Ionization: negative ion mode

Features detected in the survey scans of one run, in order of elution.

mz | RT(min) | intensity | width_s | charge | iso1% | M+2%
142.899 | 0.14 | 1.3e1 | 7 | - | - | -
326.920 | 0.14 | 4.1e0 | 7 | - | - | -
100.934 | 0.17 | 5.1e0 | 7 | - | - | -
247.937 | 0.19 | 2.0e1 | 9 | - | - | -
307.782 | 0.19 | 1.8e1 | 9 | - | - | -
148.901 | 0.19 | 1.5e1 | 10 | - | - | -
342.861 | 0.22 | 5.1e0 | 8 | - | - | -
144.898 | 0.24 | 1.7e1 | 17 | - | - | -
324.766 | 0.24 | 5.2e0 | 9 | - | - | -
300.799 | 0.25 | 1.6e1 | 8 | - | - | -
216.832 | 0.27 | 1.0e1 | 9 | - | - | -
253.844 | 0.27 | 5.1e0 | 7 | - | - | -
102.933 | 0.27 | 4.6e0 | 12 | - | - | -
146.897 | 0.31 | 2.0e1 | 10 | - | - | -
549.713 | 0.31 | 5.1e0 | 10 | - | - | -
116.931 | 0.32 | 6.1e0 | 9 | - | - | -
218.834 | 0.34 | 1.5e1 | 9 | - | - | -
104.927 | 0.36 | 3.0e0 | 12 | - | - | -
247.942 | 0.37 | 2.0e1 | 13 | - | - | -
298.803 | 0.37 | 1.4e1 | 7 | - | - | -
103.926 | 0.37 | 6.1e0 | 13 | - | - | -
234.872 | 0.37 | 5.1e0 | 8 | - | - | -
188.893 | 0.39 | 1.3e1 | 10 | - | - | -
142.903 | 0.41 | 1.2e1 | 23 | - | - | -
529.706 | 0.41 | 7.1e0 | 5 | - | - | -
342.851 | 0.41 | 7.0e0 | 7 | - | - | -
539.722 | 0.41 | 4.1e0 | 6 | - | - | -
434.778 | 0.41 | 3.0e0 | 7 | - | - | -
362.720 | 0.44 | 7.0e0 | 9 | - | - | -
395.839 | 0.44 | 6.1e0 | 7 | - | - | -
116.929 | 0.46 | 5.1e0 | 18 | - | - | -
310.782 | 0.48 | 1.4e1 | 7 | - | - | -
103.920 | 0.48 | 6.1e0 | 21 | - | - | -
264.813 | 0.48 | 5.1e0 | 8 | - | - | -
259.823 | 0.49 | 7.1e0 | 7 | - | - | -
309.784 | 0.51 | 8.1e0 | 5 | - | - | -
591.635 | 0.51 | 5.1e0 | 7 | - | - | -
308.790 | 0.53 | 1.7e1 | 10 | - | - | -
102.948 | 0.53 | 1.1e1 | 11 | - | - | -
247.945 | 0.54 | 1.6e1 | 9 | - | - | -
